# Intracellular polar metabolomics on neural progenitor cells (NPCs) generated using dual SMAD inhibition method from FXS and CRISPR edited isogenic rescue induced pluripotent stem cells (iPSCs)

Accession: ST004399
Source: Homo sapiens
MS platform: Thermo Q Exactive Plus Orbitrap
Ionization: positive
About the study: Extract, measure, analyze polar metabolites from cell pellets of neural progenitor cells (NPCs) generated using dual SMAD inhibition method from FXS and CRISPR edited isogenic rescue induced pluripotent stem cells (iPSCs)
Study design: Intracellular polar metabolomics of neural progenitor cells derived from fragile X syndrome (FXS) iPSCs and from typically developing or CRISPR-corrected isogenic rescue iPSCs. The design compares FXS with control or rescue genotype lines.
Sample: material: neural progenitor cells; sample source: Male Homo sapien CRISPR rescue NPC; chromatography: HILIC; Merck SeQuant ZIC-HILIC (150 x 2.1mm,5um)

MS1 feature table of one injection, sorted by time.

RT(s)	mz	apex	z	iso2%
30	219.088	4.0e4	-	-
32	118.082	9.4e4	-	-
32	209.128	5.9e4	-	-
32	161.128	5.0e4	-	-
32	146.165	4.5e4	-	-
32	176.070	3.7e4	-	-
33	140.118	6.1e5	-	-
33	208.022	1.1e5	-	-
33	157.045	5.8e4	-	-
33	206.129	5.5e4	-	-
33	141.139	4.8e4	-	-
33	163.050	4.6e4	-	-
33	128.090	4.5e4	-	-
33	156.102	4.4e4	-	-
33	216.087	4.3e4	-	-
33	104.037	3.8e4	-	-
35	268.118	7.9e4	-	-
35	129.139	4.9e4	-	-
35	143.034	4.6e4	-	-
35	251.102	4.5e4	-	-
36	100.040	4.3e4	-	-
36	388.341	3.7e4	-	-
36	186.222	3.7e4	-	-
36	270.097	3.4e4	-	-
38	118.091	1.1e5	-	-
38	178.133	6.5e4	-	-
38	116.090	5.8e4	-	-
38	97.040	5.4e4	-	-
38	170.100	3.8e4	-	-
39	127.087	4.2e5	-	-
39	160.901	6.8e4	-	-
39	85.040	6.1e4	-	-
39	170.092	5.4e4	-	-
39	184.181	5.3e4	-	-
39	217.118	4.9e4	-	-
39	190.072	4.6e4	-	-
40	118.082	9.9e4	-	-
40	123.067	6.1e4	-	-
40	259.190	4.5e4	-	-
40	193.155	4.5e4	-	-
